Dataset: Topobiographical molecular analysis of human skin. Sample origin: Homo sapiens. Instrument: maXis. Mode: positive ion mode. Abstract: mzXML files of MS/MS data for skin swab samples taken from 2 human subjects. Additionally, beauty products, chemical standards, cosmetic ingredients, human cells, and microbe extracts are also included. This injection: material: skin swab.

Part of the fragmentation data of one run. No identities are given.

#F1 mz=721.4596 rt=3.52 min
ProductMz & Relative intensity \\
718.912 & 100 \\
719.415 & 73 \\
719.914 & 28 \\
133.086 & 27 \\
710.396 & 14 \\
710.901 & 14 \\
718.383 & 13 \\
437.233 & 11 \\
717.437 & 11 \\
525.288 & 10 \\
481.262 & 10 \\
349.180 & 8 \\
265.167 & 7 \\
717.940 & 7 \\

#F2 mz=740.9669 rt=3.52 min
ProductMz & Relative intensity \\
738.450 & 100 \\
738.955 & 73 \\
739.446 & 27 \\
732.409 & 19 \\
133.087 & 19 \\
525.286 & 14 \\
729.936 & 12 \\
730.433 & 11 \\
393.205 & 11 \\
305.159 & 10 \\
437.240 & 8 \\
730.947 & 8 \\
177.110 & 8 \\
349.179 & 8 \\

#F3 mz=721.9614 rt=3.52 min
ProductMz & Relative intensity \\
718.911 & 100 \\
719.414 & 64 \\
719.915 & 22 \\
720.415 & 21 \\
133.088 & 20 \\
283.175 & 19 \\
710.407 & 17 \\
233.088 & 16 \\
481.263 & 15 \\
419.228 & 12 \\
463.255 & 12 \\
305.155 & 12 \\
437.239 & 12 \\
131.070 & 11 \\

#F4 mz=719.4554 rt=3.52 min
ProductMz & Relative intensity \\
716.436 & 100 \\
133.085 & 81 \\
181.048 & 41 \\
716.935 & 40 \\
717.440 & 29 \\
481.267 & 28 \\
708.427 & 25 \\
710.891 & 24 \\
199.057 & 22 \\
134.087 & 21 \\
343.096 & 21 \\
371.227 & 21 \\
708.937 & 20 \\
177.114 & 20 \\

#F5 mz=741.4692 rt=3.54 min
ProductMz & Relative intensity \\
738.451 & 100 \\
738.955 & 81 \\
739.448 & 42 \\
739.959 & 35 \\
133.086 & 33 \\
177.112 & 27 \\
393.208 & 19 \\
243.124 & 16 \\
481.264 & 15 \\
739.227 & 15 \\
525.291 & 14 \\
438.240 & 11 \\
729.943 & 11 \\
732.915 & 11 \\

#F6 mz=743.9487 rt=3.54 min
ProductMz & Relative intensity \\
740.926 & 100 \\
741.428 & 76 \\
732.408 & 46 \\
741.925 & 37 \\
740.397 & 32 \\
742.436 & 30 \\
739.947 & 21 \\
481.263 & 21 \\
133.083 & 18 \\
177.116 & 13 \\
349.189 & 11 \\
569.316 & 10 \\
261.133 & 10 \\
461.239 & 10 \\

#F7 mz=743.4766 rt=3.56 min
ProductMz & Relative intensity \\
741.425 & 100 \\
740.931 & 89 \\
133.086 & 56 \\
741.931 & 56 \\
740.401 & 50 \\
177.117 & 50 \\
481.262 & 34 \\
739.458 & 33 \\
393.207 & 28 \\
459.283 & 27 \\
574.592 & 27 \\
580.334 & 27 \\
122.063 & 26 \\
199.099 & 26 \\

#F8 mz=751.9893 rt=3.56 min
ProductMz & Relative intensity \\
133.086 & 100 \\
437.245 & 59 \\
743.945 & 46 \\
287.146 & 44 \\
613.338 & 43 \\
525.290 & 40 \\
199.107 & 39 \\
483.274 & 39 \\
569.855 & 35 \\
749.418 & 34 \\
327.191 & 32 \\
283.180 & 30 \\
562.329 & 29 \\
129.068 & 28 \\

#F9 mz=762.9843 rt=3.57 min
ProductMz & Relative intensity \\
760.967 & 100 \\
760.464 & 99 \\
133.087 & 35 \\
761.471 & 34 \\
343.105 & 19 \\
181.049 & 18 \\
752.442 & 17 \\
751.948 & 14 \\
177.114 & 14 \\
349.187 & 13 \\
419.222 & 13 \\
401.163 & 11 \\
613.336 & 11 \\
569.320 & 11 \\

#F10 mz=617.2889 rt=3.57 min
ProductMz & Relative intensity \\
225.132 & 100 \\
613.360 & 100 \\
615.227 & 100 \\
330.164 & 93 \\
207.074 & 89 \\
558.592 & 89 \\
129.103 & 86 \\
137.050 & 86 \\
170.029 & 82 \\
174.073 & 82 \\
243.126 & 82 \\
464.662 & 82 \\
522.960 & 82 \\
610.861 & 82 \\

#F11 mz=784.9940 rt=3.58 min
ProductMz & Relative intensity \\
782.477 & 100 \\
782.974 & 93 \\
783.476 & 22 \\
133.085 & 21 \\
783.246 & 20 \\
243.121 & 18 \\
525.289 & 16 \\
437.240 & 13 \\
776.936 & 13 \\
481.264 & 11 \\
507.295 & 10 \\
177.110 & 10 \\
774.462 & 9 \\
331.177 & 9 \\

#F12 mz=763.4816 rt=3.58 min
ProductMz & Relative intensity \\
760.465 & 100 \\
760.968 & 92 \\
761.467 & 66 \\
133.086 & 53 \\
751.946 & 47 \\
239.146 & 35 \\
401.159 & 31 \\
525.290 & 29 \\
343.101 & 27 \\
305.152 & 26 \\
754.925 & 26 \\
95.046 & 25 \\
752.949 & 24 \\
569.306 & 23 \\

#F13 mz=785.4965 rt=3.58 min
ProductMz & Relative intensity \\
782.978 & 100 \\
782.476 & 85 \\
133.085 & 37 \\
783.482 & 23 \\
783.246 & 21 \\
783.975 & 14 \\
111.041 & 12 \\
773.958 & 12 \\
177.111 & 11 \\
393.209 & 11 \\
776.443 & 10 \\
781.391 & 9 \\
371.227 & 9 \\
295.177 & 9 \\

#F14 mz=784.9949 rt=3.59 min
ProductMz & Relative intensity \\
782.477 & 100 \\
782.975 & 73 \\
783.480 & 38 \\
773.963 & 24 \\
177.110 & 23 \\
133.086 & 16 \\
365.136 & 15 \\
774.470 & 13 \\
525.287 & 12 \\
131.075 & 11 \\
783.246 & 10 \\
570.307 & 10 \\
239.143 & 10 \\
159.099 & 9 \\

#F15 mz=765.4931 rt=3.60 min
ProductMz & Relative intensity \\
349.201 & 100 \\
762.938 & 63 \\
763.933 & 57 \\
350.198 & 54 \\
763.448 & 46 \\
133.088 & 43 \\
177.107 & 41 \\
353.207 & 39 \\
668.400 & 39 \\
369.228 & 34 \\
281.205 & 33 \\
476.784 & 33 \\
570.573 & 33 \\
580.335 & 33 \\

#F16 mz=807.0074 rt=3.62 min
ProductMz & Relative intensity \\
804.492 & 100 \\
804.991 & 77 \\
805.487 & 52 \\
177.110 & 27 \\
131.070 & 20 \\
287.145 & 20 \\
133.086 & 19 \\
507.274 & 17 \\
375.196 & 16 \\
437.230 & 16 \\
569.320 & 15 \\
782.033 & 15 \\
795.978 & 15 \\
804.318 & 15 \\

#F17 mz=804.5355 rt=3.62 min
ProductMz & Relative intensity \\
133.085 & 100 \\
437.238 & 34 \\
349.183 & 32 \\
383.201 & 32 \\
137.062 & 30 \\
305.157 & 29 \\
481.258 & 28 \\
415.250 & 27 \\
613.410 & 26 \\
382.193 & 24 \\
569.312 & 24 \\
604.950 & 24 \\
757.657 & 23 \\
141.097 & 22 \\

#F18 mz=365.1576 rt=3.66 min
ProductMz & Relative intensity \\
153.088 & 100 \\
194.067 & 97 \\
200.158 & 97 \\
219.098 & 80 \\
133.099 & 70 \\
236.005 & 70 \\
285.083 & 70 \\
93.069 & 67 \\
117.071 & 67 \\
162.070 & 67 \\
336.218 & 67 \\
196.100 & 63 \\
229.006 & 63 \\
305.184 & 63 \\

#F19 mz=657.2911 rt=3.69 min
ProductMz & Relative intensity \\
181.049 & 100 \\
343.101 & 37 \\
182.053 & 16 \\
322.149 & 13 \\
199.054 & 12 \\
405.162 & 12 \\
297.141 & 11 \\
279.033 & 10 \\
339.162 & 10 \\
244.110 & 9 \\
437.237 & 9 \\
556.325 & 9 \\
123.015 & 8 \\
141.090 & 8 \\

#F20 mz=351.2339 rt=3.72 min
ProductMz & Relative intensity \\
349.195 & 100 \\
349.158 & 60 \\
210.106 & 47 \\
244.097 & 46 \\
272.131 & 44 \\
327.083 & 44 \\
110.069 & 39 \\
179.104 & 39 \\
181.041 & 37 \\
293.210 & 37 \\
137.057 & 35 \\
149.059 & 35 \\
177.071 & 35 \\
313.186 & 35 \\

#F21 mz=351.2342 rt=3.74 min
ProductMz & Relative intensity \\
349.196 & 100 \\
146.112 & 29 \\
227.116 & 29 \\
170.055 & 27 \\
250.141 & 26 \\
310.171 & 26 \\
151.114 & 24 \\
223.135 & 24 \\
243.126 & 23 \\
186.121 & 22 \\
213.175 & 22 \\
337.228 & 22 \\
234.152 & 21 \\
315.191 & 21 \\

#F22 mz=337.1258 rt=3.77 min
ProductMz & Relative intensity \\
335.184 & 100 \\
203.139 & 28 \\
291.079 & 28 \\
276.062 & 27 \\
317.156 & 27 \\
157.122 & 25 \\
299.126 & 25 \\
327.097 & 24 \\
293.138 & 22 \\
99.080 & 21 \\

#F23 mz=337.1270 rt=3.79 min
ProductMz & Relative intensity \\
335.183 & 100 \\
219.173 & 64 \\
95.084 & 40 \\
205.079 & 36 \\
141.116 & 34 \\
189.087 & 34 \\
110.074 & 31 \\
142.084 & 31 \\
217.159 & 30 \\
220.166 & 30 \\
267.137 & 30 \\
322.086 & 30 \\
319.288 & 28 \\
120.079 & 25 \\

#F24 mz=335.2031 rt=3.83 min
ProductMz & Relative intensity \\
123.081 & 100 \\
149.059 & 70 \\
333.166 & 66 \\
198.146 & 48 \\
193.093 & 39 \\
239.983 & 39 \\
151.093 & 38 \\
319.231 & 36 \\
168.072 & 33 \\
215.139 & 33 \\
316.226 & 33 \\
150.068 & 31 \\
235.136 & 31 \\
269.080 & 31 \\

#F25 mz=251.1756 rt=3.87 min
ProductMz & Relative intensity \\
105.033 & 100 \\
233.155 & 81 \\
195.103 & 63 \\
215.046 & 59 \\
249.148 & 57 \\
223.076 & 52 \\
132.106 & 46 \\
105.057 & 44 \\
113.060 & 43 \\
237.088 & 41 \\
149.066 & 39 \\
198.009 & 39 \\
222.106 & 39 \\
177.093 & 37 \\

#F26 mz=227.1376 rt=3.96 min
ProductMz & Relative intensity \\
149.057 & 100 \\
97.969 & 76 \\
193.126 & 74 \\
128.946 & 71 \\
211.061 & 61 \\
101.934 & 58 \\
137.097 & 58 \\
154.998 & 58 \\
163.938 & 58 \\
225.147 & 58 \\
109.100 & 55 \\
128.114 & 55 \\
216.105 & 53 \\
123.117 & 50 \\

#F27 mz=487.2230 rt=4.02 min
ProductMz & Relative intensity \\
325.142 & 100 \\
326.148 & 19 \\
133.064 & 12 \\
131.052 & 11 \\
261.112 & 11 \\
327.152 & 11 \\
107.049 & 10 \\
245.080 & 8 \\
165.070 & 8 \\
147.099 & 8 \\
134.067 & 8 \\
146.036 & 7 \\
153.049 & 7 \\
251.124 & 7 \\

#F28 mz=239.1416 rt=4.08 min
ProductMz & Relative intensity \\
163.075 & 100 \\
105.033 & 17 \\
117.091 & 14 \\
164.079 & 10 \\
123.043 & 4 \\

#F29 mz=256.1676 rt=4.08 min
ProductMz & Relative intensity \\
163.074 & 100 \\
105.033 & 24 \\
164.078 & 17 \\
239.125 & 11 \\
117.090 & 10 \\
133.090 & 5 \\
106.034 & 4 \\
197.087 & 3 \\
169.055 & 3 \\
209.064 & 3 \\

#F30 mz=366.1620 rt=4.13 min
ProductMz & Relative intensity \\
193.083 & 100 \\
170.081 & 74 \\
261.111 & 69 \\
301.141 & 66 \\
315.128 & 66 \\
219.170 & 63 \\
179.000 & 60 \\
181.081 & 60 \\
364.145 & 43 \\

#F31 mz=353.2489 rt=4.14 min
ProductMz & Relative intensity \\
351.216 & 100 \\
291.181 & 36 \\
291.212 & 36 \\
324.152 & 36 \\
123.080 & 33 \\
157.087 & 33 \\
273.152 & 33 \\
281.056 & 33 \\
351.149 & 33 \\
161.089 & 32 \\
139.013 & 30 \\
145.061 & 30 \\
181.083 & 30 \\
179.122 & 29 \\

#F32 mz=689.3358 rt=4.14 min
ProductMz & Relative intensity \\
351.155 & 100 \\
107.088 & 87 \\
595.360 & 81 \\
128.067 & 78 \\
560.069 & 75 \\
299.064 & 72 \\
564.066 & 72 \\
137.090 & 69 \\
339.195 & 69 \\
575.670 & 69 \\
99.041 & 66 \\
175.114 & 66 \\
183.120 & 66 \\
199.129 & 66 \\

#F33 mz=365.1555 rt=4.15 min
ProductMz & Relative intensity \\
358.225 & 100 \\
363.179 & 91 \\
267.091 & 69 \\
105.035 & 66 \\
137.055 & 66 \\
216.032 & 66 \\
327.220 & 66 \\
301.213 & 62 \\
348.230 & 59 \\
362.250 & 53 \\
363.214 & 41 \\

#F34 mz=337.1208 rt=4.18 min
ProductMz & Relative intensity \\
335.184 & 100 \\
297.075 & 82 \\
179.109 & 55 \\
179.005 & 47 \\
335.226 & 45 \\
100.967 & 43 \\
141.022 & 43 \\
241.078 & 43 \\
294.150 & 43 \\
300.158 & 43 \\
105.069 & 39 \\
257.241 & 39 \\
139.109 & 37 \\
277.199 & 37 \\

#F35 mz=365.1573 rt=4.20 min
ProductMz & Relative intensity \\
363.178 & 100 \\
363.210 & 97 \\
341.040 & 75 \\
165.093 & 69 \\
166.162 & 69 \\
195.043 & 69 \\
303.010 & 69 \\
141.121 & 66 \\
212.975 & 62 \\
226.040 & 59 \\
243.100 & 50 \\

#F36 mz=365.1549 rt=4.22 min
ProductMz & Relative intensity \\
109.108 & 100 \\
175.082 & 77 \\
246.963 & 77 \\
251.139 & 77 \\
271.162 & 77 \\
267.101 & 73 \\
141.048 & 70 \\
217.123 & 70 \\
234.067 & 70 \\
323.344 & 70 \\
171.145 & 67 \\
244.100 & 67 \\
323.215 & 67 \\
348.177 & 67 \\

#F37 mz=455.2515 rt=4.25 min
ProductMz & Relative intensity \\
251.121 & 100 \\
261.110 & 100 \\
339.210 & 84 \\
184.103 & 75 \\
267.124 & 69 \\
285.123 & 69 \\
378.817 & 69 \\
199.126 & 66 \\
114.100 & 62 \\
189.114 & 62 \\
212.076 & 62 \\
245.133 & 62 \\
436.206 & 59 \\
453.210 & 56 \\

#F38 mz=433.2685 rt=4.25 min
ProductMz & Relative intensity \\
245.138 & 100 \\
227.127 & 54 \\
415.234 & 54 \\
397.225 & 14 \\
246.138 & 12 \\
171.101 & 11 \\
107.084 & 11 \\
97.100 & 11 \\
228.132 & 11 \\
189.110 & 8 \\
247.141 & 7 \\
416.234 & 7 \\
431.194 & 7 \\
125.095 & 6 \\

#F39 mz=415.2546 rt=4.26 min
ProductMz & Relative intensity \\
171.099 & 100 \\
189.111 & 78 \\
227.129 & 50 \\
125.095 & 43 \\
133.065 & 36 \\
397.222 & 36 \\
226.971 & 33 \\
361.185 & 29 \\
175.111 & 28 \\
320.152 & 28 \\
118.084 & 26 \\
143.105 & 26 \\
253.182 & 26 \\
329.197 & 26 \\

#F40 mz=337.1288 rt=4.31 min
ProductMz & Relative intensity \\
275.177 & 100 \\
335.217 & 73 \\
281.185 & 61 \\
335.125 & 59 \\
261.194 & 57 \\
117.063 & 52 \\
147.058 & 52 \\
291.245 & 52 \\
135.114 & 45 \\
155.013 & 45 \\
245.098 & 43 \\
279.063 & 43 \\
286.101 & 43 \\

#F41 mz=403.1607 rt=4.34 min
ProductMz & Relative intensity \\
385.219 & 100 \\
373.088 & 71 \\
276.087 & 58 \\
301.068 & 57 \\
344.090 & 57 \\
165.055 & 55 \\
278.131 & 51 \\
271.050 & 49 \\
302.078 & 48 \\
358.068 & 48 \\
246.136 & 45 \\
247.091 & 42 \\
346.114 & 42 \\
180.108 & 38 \\

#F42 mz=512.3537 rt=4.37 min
ProductMz & Relative intensity \\
363.206 & 100 \\
345.193 & 54 \\
237.100 & 52 \\
183.070 & 36 \\
201.079 & 33 \\
327.179 & 33 \\
219.090 & 31 \\
364.208 & 23 \\
489.305 & 21 \\
490.316 & 14 \\
367.182 & 14 \\
184.071 & 10 \\
238.104 & 10 \\
189.093 & 9 \\

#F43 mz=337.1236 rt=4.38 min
ProductMz & Relative intensity \\
211.102 & 100 \\
121.041 & 96 \\
165.055 & 96 \\
279.053 & 92 \\
222.936 & 88 \\
121.098 & 85 \\
213.128 & 85 \\
259.200 & 85 \\
279.096 & 81 \\
280.166 & 81 \\
149.061 & 77 \\
269.227 & 77 \\
209.107 & 73 \\
297.210 & 73 \\

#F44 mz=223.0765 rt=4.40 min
ProductMz & Relative intensity \\
207.033 & 100 \\
209.012 & 70 \\
145.049 & 46 \\
208.030 & 34 \\
123.086 & 32 \\
191.001 & 27 \\
105.039 & 26 \\
167.099 & 26 \\
180.175 & 26 \\
193.096 & 26 \\
214.981 & 26 \\
118.998 & 24 \\
141.932 & 24 \\
181.986 & 24 \\

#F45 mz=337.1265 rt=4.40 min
ProductMz & Relative intensity \\
335.213 & 100 \\
199.115 & 88 \\
258.074 & 84 \\
275.118 & 84 \\
151.939 & 80 \\
191.082 & 80 \\
201.163 & 80 \\
209.021 & 80 \\
168.098 & 76 \\
171.114 & 76 \\
209.162 & 76 \\
335.183 & 76 \\
296.996 & 68 \\

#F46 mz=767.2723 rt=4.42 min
ProductMz & Relative intensity \\
395.110 & 100 \\
396.111 & 34 \\
313.981 & 25 \\
149.095 & 16 \\
397.118 & 14 \\
117.069 & 9 \\
245.151 & 9 \\
319.142 & 9 \\
395.027 & 9 \\
765.426 & 9 \\
546.823 & 9 \\
623.134 & 9 \\
182.093 & 8 \\
365.056 & 8 \\

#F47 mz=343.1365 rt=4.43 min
ProductMz & Relative intensity \\
163.075 & 100 \\
153.016 & 39 \\
313.071 & 39 \\
105.032 & 29 \\
328.089 & 26 \\
181.014 & 25 \\
164.078 & 22 \\
324.220 & 19 \\
135.042 & 19 \\
182.126 & 19 \\
312.061 & 18 \\
285.077 & 17 \\
278.220 & 16 \\
283.079 & 15 \\

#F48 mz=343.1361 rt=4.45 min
ProductMz & Relative intensity \\
163.076 & 100 \\
153.016 & 77 \\
313.071 & 45 \\
164.077 & 42 \\
270.051 & 38 \\
105.036 & 35 \\
242.061 & 33 \\
285.078 & 32 \\
329.099 & 30 \\
125.021 & 27 \\
341.279 & 26 \\
181.012 & 24 \\
293.212 & 23 \\
328.094 & 23 \\

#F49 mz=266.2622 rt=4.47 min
ProductMz & Relative intensity \\
95.088 & 100 \\
236.233 & 91 \\
236.048 & 79 \\
205.116 & 68 \\
264.233 & 68 \\
229.051 & 65 \\
150.092 & 62 \\
187.066 & 62 \\
224.071 & 62 \\
107.076 & 56 \\
201.076 & 56 \\
231.177 & 56 \\
248.229 & 50 \\

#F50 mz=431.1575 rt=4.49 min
ProductMz & Relative intensity \\
343.046 & 100 \\
287.055 & 85 \\
357.064 & 84 \\
401.086 & 82 \\
340.057 & 71 \\
209.119 & 63 \\
386.060 & 58 \\
371.033 & 55 \\
373.097 & 55 \\
171.099 & 52 \\
298.235 & 47 \\
399.242 & 45 \\
353.041 & 44 \\
91.053 & 39 \\

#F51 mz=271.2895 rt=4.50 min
ProductMz & Relative intensity \\
240.230 & 100 \\
254.247 & 27 \\
241.234 & 26 \\
255.248 & 10 \\
183.174 & 5 \\
227.036 & 4 \\
257.107 & 4 \\
145.124 & 4 \\
159.112 & 4 \\
256.254 & 4 \\
139.149 & 3 \\
211.125 & 3 \\
219.173 & 3 \\
139.076 & 3 \\

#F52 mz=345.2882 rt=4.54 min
ProductMz & Relative intensity \\
226.217 & 100 \\
227.218 & 12 \\
163.075 & 10 \\
105.032 & 7 \\
228.225 & 5 \\
291.198 & 5 \\
147.082 & 4 \\
163.106 & 4 \\
121.100 & 3 \\
119.087 & 3 \\
145.104 & 3 \\
215.130 & 3 \\
288.142 & 3 \\
182.116 & 3 \\

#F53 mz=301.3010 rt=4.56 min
ProductMz & Relative intensity \\
240.232 & 100 \\
241.235 & 16 \\
107.048 & 6 \\
299.306 & 4 \\
258.253 & 3 \\
263.897 & 3 \\
281.109 & 3 \\

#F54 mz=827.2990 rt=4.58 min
ProductMz & Relative intensity \\
425.120 & 100 \\
426.122 & 26 \\
365.281 & 17 \\
427.123 & 11 \\
410.095 & 10 \\
240.231 & 9 \\
395.081 & 8 \\
427.259 & 7 \\
241.239 & 6 \\
426.252 & 6 \\
334.121 & 5 \\
343.299 & 5 \\
354.281 & 5 \\
489.285 & 5 \\

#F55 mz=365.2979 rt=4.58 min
ProductMz & Relative intensity \\
262.212 & 100 \\
308.275 & 99 \\
126.052 & 73 \\
307.273 & 64 \\
349.255 & 30 \\
240.231 & 28 \\
362.776 & 24 \\
321.289 & 23 \\
217.106 & 21 \\
309.287 & 21 \\
234.146 & 20 \\
264.220 & 18 \\
277.024 & 18 \\
123.112 & 17 \\

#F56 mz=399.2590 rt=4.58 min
ProductMz & Relative intensity \\
311.054 & 100 \\
209.119 & 97 \\
227.129 & 95 \\
295.051 & 95 \\
283.057 & 89 \\
343.081 & 84 \\
285.033 & 81 \\
357.050 & 76 \\
281.853 & 73 \\
302.076 & 73 \\
312.064 & 70 \\
383.132 & 70 \\
102.043 & 68 \\
242.058 & 68 \\

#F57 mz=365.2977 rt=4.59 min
ProductMz & Relative intensity \\
240.232 & 100 \\
307.273 & 49 \\
349.257 & 36 \\
262.214 & 22 \\
126.052 & 22 \\
308.275 & 20 \\
363.267 & 13 \\
175.132 & 13 \\
362.275 & 13 \\
362.773 & 12 \\
263.217 & 12 \\
241.235 & 11 \\
127.052 & 8 \\
196.217 & 7 \\

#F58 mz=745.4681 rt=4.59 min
ProductMz & Relative intensity \\
240.231 & 100 \\
343.293 & 75 \\
344.298 & 21 \\
241.235 & 20 \\
365.279 & 10 \\
733.436 & 8 \\
345.303 & 8 \\
235.142 & 7 \\
262.214 & 6 \\
564.930 & 6 \\
707.571 & 6 \\
708.589 & 6 \\
225.010 & 6 \\
119.087 & 6 \\

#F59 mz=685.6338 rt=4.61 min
ProductMz & Relative intensity \\
240.232 & 100 \\
343.295 & 82 \\
344.298 & 24 \\
241.236 & 14 \\
365.273 & 12 \\
183.174 & 5 \\
345.299 & 5 \\
399.258 & 3 \\

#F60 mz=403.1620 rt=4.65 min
ProductMz & Relative intensity \\
183.028 & 100 \\
211.024 & 51 \\
259.059 & 42 \\
373.092 & 35 \\
313.072 & 30 \\
301.068 & 30 \\
329.065 & 26 \\
258.054 & 26 \\
315.048 & 24 \\
330.075 & 24 \\
357.052 & 22 \\
231.064 & 21 \\
388.115 & 19 \\
244.071 & 17 \\

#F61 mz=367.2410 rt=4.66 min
ProductMz & Relative intensity \\
365.135 & 100 \\
327.986 & 12 \\
249.027 & 10 \\
349.209 & 10 \\
91.051 & 10 \\
309.132 & 10 \\
119.063 & 9 \\
245.114 & 9 \\
320.049 & 8 \\
338.050 & 8 \\
121.041 & 8 \\
224.107 & 8 \\
235.130 & 8 \\
99.058 & 8 \\

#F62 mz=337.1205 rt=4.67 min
ProductMz & Relative intensity \\
335.219 & 100 \\
95.087 & 65 \\
307.100 & 65 \\
166.127 & 62 \\
227.057 & 62 \\
292.200 & 59 \\
319.153 & 56 \\
319.223 & 50 \\

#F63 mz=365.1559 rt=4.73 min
ProductMz & Relative intensity \\
235.121 & 100 \\
303.143 & 96 \\
218.944 & 86 \\
345.205 & 82 \\
363.217 & 79 \\
107.068 & 75 \\
243.092 & 75 \\
265.949 & 71 \\
203.116 & 68 \\
337.002 & 68 \\

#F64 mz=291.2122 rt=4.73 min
ProductMz & Relative intensity \\
289.294 & 100 \\
288.290 & 14 \\

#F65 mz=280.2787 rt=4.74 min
ProductMz & Relative intensity \\
262.254 & 100 \\
263.236 & 96 \\
112.077 & 67 \\
250.254 & 64 \\
278.247 & 62 \\
248.243 & 60 \\
247.172 & 49 \\
197.081 & 45 \\
239.070 & 42 \\
136.075 & 40 \\
197.190 & 40 \\
107.084 & 38 \\
121.104 & 38 \\
106.065 & 36 \\

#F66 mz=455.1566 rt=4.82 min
ProductMz & Relative intensity \\
440.105 & 100 \\
440.150 & 38 \\
453.107 & 38 \\
425.076 & 25 \\
133.086 & 21 \\
441.266 & 21 \\
452.204 & 20 \\
439.269 & 18 \\
250.104 & 17 \\
137.992 & 16 \\
187.093 & 16 \\
297.196 & 16 \\
419.238 & 16 \\
239.153 & 15 \\

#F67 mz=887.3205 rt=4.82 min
ProductMz & Relative intensity \\
455.131 & 100 \\
456.134 & 36 \\
425.086 & 31 \\
440.107 & 11 \\
426.086 & 8 \\
457.135 & 6 \\
427.093 & 4 \\

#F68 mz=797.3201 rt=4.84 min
ProductMz & Relative intensity \\
365.135 & 100 \\
455.130 & 54 \\
366.141 & 27 \\
456.135 & 23 \\
425.081 & 21 \\
365.189 & 12 \\
361.226 & 11 \\
355.119 & 9 \\
295.687 & 9 \\
795.187 & 9 \\
396.989 & 8 \\
473.166 & 8 \\
367.143 & 8 \\
410.072 & 8 \\

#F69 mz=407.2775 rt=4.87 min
ProductMz & Relative intensity \\
389.241 & 100 \\
405.221 & 61 \\
121.042 & 58 \\
249.154 & 35 \\
393.411 & 32 \\
155.107 & 29 \\
332.846 & 29 \\
161.132 & 28 \\
93.042 & 27 \\
95.086 & 27 \\
326.134 & 27 \\
98.060 & 25 \\
253.894 & 25 \\
229.198 & 24 \\

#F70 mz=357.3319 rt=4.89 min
ProductMz & Relative intensity \\
254.247 & 100 \\
255.251 & 25 \\
163.074 & 23 \\
105.031 & 7 \\
342.195 & 6 \\
115.090 & 5 \\
304.118 & 5 \\
355.276 & 4 \\
220.036 & 4 \\
256.261 & 4 \\
355.306 & 4 \\
111.046 & 4 \\
191.098 & 4 \\
313.090 & 4 \\

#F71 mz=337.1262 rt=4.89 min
ProductMz & Relative intensity \\
335.220 & 100 \\
93.046 & 89 \\
156.082 & 81 \\
335.197 & 76 \\
239.125 & 73 \\
275.180 & 65 \\
105.033 & 62 \\
141.163 & 62 \\
266.023 & 62 \\
105.071 & 57 \\
151.095 & 57 \\
299.204 & 54 \\
153.027 & 51 \\
244.974 & 51 \\

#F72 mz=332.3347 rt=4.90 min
ProductMz & Relative intensity \\
149.059 & 100 \\
105.031 & 50 \\
252.999 & 47 \\
174.996 & 39 \\
176.988 & 32 \\
179.109 & 21 \\
211.171 & 21 \\
199.093 & 20 \\
270.298 & 20 \\
121.065 & 19 \\
279.232 & 19 \\
302.021 & 19 \\
309.124 & 18 \\
313.674 & 18 \\

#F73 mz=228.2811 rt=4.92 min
ProductMz & Relative intensity \\
149.059 & 100 \\
163.940 & 78 \\
204.971 & 75 \\
156.171 & 64 \\
225.995 & 64 \\
161.943 & 61 \\
177.119 & 61 \\
95.061 & 58 \\
186.004 & 58 \\
137.134 & 56 \\
143.957 & 56 \\
153.130 & 56 \\
171.132 & 53 \\

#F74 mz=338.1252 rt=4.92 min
ProductMz & Relative intensity \\
319.203 & 100 \\
107.084 & 84 \\
105.067 & 59 \\
140.053 & 59 \\
157.134 & 59 \\
277.216 & 59 \\
137.130 & 57 \\
219.011 & 57 \\
141.116 & 54 \\
180.982 & 54 \\
222.108 & 54 \\
97.101 & 51 \\
121.043 & 46 \\

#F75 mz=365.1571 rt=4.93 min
ProductMz & Relative intensity \\
243.097 & 100 \\
109.031 & 51 \\
221.090 & 49 \\
345.212 & 49 \\
209.113 & 47 \\
291.201 & 47 \\
325.094 & 47 \\
236.210 & 43 \\
363.175 & 41 \\
198.084 & 39 \\
290.035 & 39 \\
363.215 & 35 \\

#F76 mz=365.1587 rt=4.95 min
ProductMz & Relative intensity \\
348.254 & 100 \\
349.255 & 40 \\
243.103 & 33 \\
105.035 & 23 \\
108.080 & 23 \\
357.082 & 22 \\
271.129 & 20 \\
314.076 & 20 \\
289.115 & 18 \\
153.059 & 17 \\
205.167 & 17 \\
350.258 & 17 \\

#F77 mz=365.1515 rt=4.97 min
ProductMz & Relative intensity \\
348.254 & 100 \\
229.189 & 87 \\
270.135 & 78 \\
363.158 & 75 \\
363.205 & 72 \\
123.046 & 60 \\
259.914 & 55 \\
198.118 & 53 \\
305.253 & 53 \\
363.304 & 53 \\
163.134 & 50 \\
286.993 & 50 \\
249.108 & 47 \\
350.239 & 35 \\

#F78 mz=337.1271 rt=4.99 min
ProductMz & Relative intensity \\
335.222 & 100 \\
295.171 & 28 \\
213.178 & 24 \\
165.021 & 24 \\
226.120 & 24 \\
122.069 & 23 \\
142.058 & 23 \\
236.118 & 23 \\
219.088 & 20 \\
225.072 & 20 \\
245.238 & 19 \\
335.183 & 16 \\

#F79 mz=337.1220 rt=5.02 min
ProductMz & Relative intensity \\
335.224 & 100 \\
91.051 & 79 \\
123.075 & 50 \\
165.165 & 48 \\
181.158 & 46 \\
214.093 & 46 \\
309.221 & 46 \\
105.037 & 44 \\
205.122 & 44 \\
220.116 & 44 \\
263.106 & 44 \\
169.081 & 42 \\
209.090 & 42 \\
289.176 & 42 \\

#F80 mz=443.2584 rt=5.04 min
ProductMz & Relative intensity \\
386.161 & 100 \\
415.201 & 100 \\
340.323 & 65 \\
387.167 & 51 \\
314.161 & 35 \\
342.171 & 35 \\
357.122 & 32 \\
416.200 & 32 \\
327.156 & 31 \\
425.281 & 31 \\
312.124 & 29 \\
360.166 & 29 \\
253.150 & 28 \\
298.119 & 28 \\

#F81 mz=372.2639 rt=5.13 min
ProductMz & Relative intensity \\
356.211 & 100 \\
254.248 & 79 \\
357.216 & 25 \\
255.253 & 22 \\
340.180 & 18 \\
370.294 & 18 \\
341.188 & 17 \\
313.216 & 10 \\
330.204 & 9 \\
342.187 & 9 \\
123.117 & 7 \\
236.128 & 7 \\
241.100 & 7 \\
266.094 & 7 \\

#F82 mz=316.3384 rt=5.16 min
ProductMz & Relative intensity \\
149.059 & 100 \\
153.127 & 44 \\
203.133 & 44 \\
314.337 & 44 \\
105.029 & 41 \\
180.015 & 41 \\
251.205 & 41 \\
106.091 & 39 \\
133.106 & 35 \\
161.129 & 35 \\
292.842 & 35 \\
279.227 & 31 \\

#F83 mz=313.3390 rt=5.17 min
ProductMz & Relative intensity \\
268.262 & 100 \\
269.265 & 71 \\
149.062 & 64 \\
223.028 & 48 \\
256.151 & 45 \\
163.149 & 43 \\
239.214 & 41 \\
105.032 & 39 \\
140.149 & 39 \\
214.137 & 39 \\
223.146 & 39 \\
263.206 & 37 \\
197.112 & 36 \\
185.151 & 34 \\

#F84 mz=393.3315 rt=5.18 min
ProductMz & Relative intensity \\
335.301 & 100 \\
290.248 & 93 \\
126.052 & 49 \\
263.235 & 46 \\
391.167 & 42 \\
176.096 & 35 \\
336.301 & 31 \\
269.259 & 28 \\
390.809 & 28 \\
391.301 & 28 \\
121.065 & 27 \\
263.080 & 27 \\
354.363 & 26 \\
268.267 & 24 \\

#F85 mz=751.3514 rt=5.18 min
ProductMz & Relative intensity \\
437.192 & 100 \\
438.195 & 24 \\
439.199 & 13 \\
416.210 & 7 \\
341.161 & 6 \\
354.838 & 6 \\
347.054 & 5 \\
125.099 & 5 \\
553.272 & 5 \\
378.132 & 5 \\
385.240 & 5 \\
434.169 & 5 \\
438.060 & 5 \\
578.119 & 5 \\

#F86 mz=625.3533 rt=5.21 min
ProductMz & Relative intensity \\
337.109 & 100 \\
171.096 & 88 \\
623.320 & 81 \\
437.196 & 68 \\
317.706 & 63 \\
338.208 & 61 \\
457.228 & 61 \\
146.095 & 59 \\
247.135 & 59 \\
160.119 & 56 \\
199.989 & 54 \\
398.222 & 51 \\
382.207 & 49 \\
430.054 & 49 \\

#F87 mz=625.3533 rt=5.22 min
ProductMz & Relative intensity \\
337.116 & 100 \\
107.084 & 88 \\
366.132 & 81 \\
294.246 & 78 \\
309.320 & 75 \\
619.229 & 75 \\
213.114 & 72 \\
227.126 & 72 \\
151.073 & 69 \\
217.059 & 69 \\
229.147 & 69 \\
337.155 & 69 \\
312.061 & 66 \\
359.219 & 66 \\

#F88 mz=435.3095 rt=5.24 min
ProductMz & Relative intensity \\
119.083 & 100 \\
121.038 & 96 \\
433.257 & 76 \\
120.088 & 74 \\
417.274 & 72 \\
159.079 & 61 \\
416.217 & 54 \\
251.155 & 52 \\
263.300 & 50 \\
295.103 & 48 \\
279.236 & 46 \\
337.064 & 46 \\
369.163 & 46 \\
388.122 & 46 \\

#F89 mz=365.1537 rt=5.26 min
ProductMz & Relative intensity \\
288.153 & 100 \\
115.113 & 92 \\
176.086 & 92 \\
307.282 & 92 \\
282.177 & 88 \\
293.207 & 88 \\
363.210 & 88 \\
113.092 & 83 \\
185.100 & 83 \\
128.928 & 79 \\
221.209 & 79 \\
275.194 & 79 \\
282.114 & 79 \\
327.267 & 79 \\

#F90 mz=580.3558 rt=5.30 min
ProductMz & Relative intensity \\
337.105 & 100 \\
338.107 & 23 \\
337.238 & 14 \\
335.217 & 11 \\
577.339 & 10 \\
369.255 & 9 \\
291.110 & 9 \\
262.836 & 8 \\
335.136 & 8 \\
388.189 & 8 \\
161.013 & 8 \\
266.208 & 8 \\
257.174 & 7 \\
319.164 & 7 \\

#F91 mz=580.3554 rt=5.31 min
ProductMz & Relative intensity \\
337.105 & 100 \\
335.220 & 30 \\
338.107 & 18 \\
336.221 & 15 \\
577.343 & 14 \\
578.355 & 9 \\
99.078 & 8 \\
267.205 & 8 \\
185.086 & 7 \\
274.014 & 7 \\
337.159 & 7 \\
227.123 & 7 \\
252.161 & 7 \\
561.368 & 7 \\
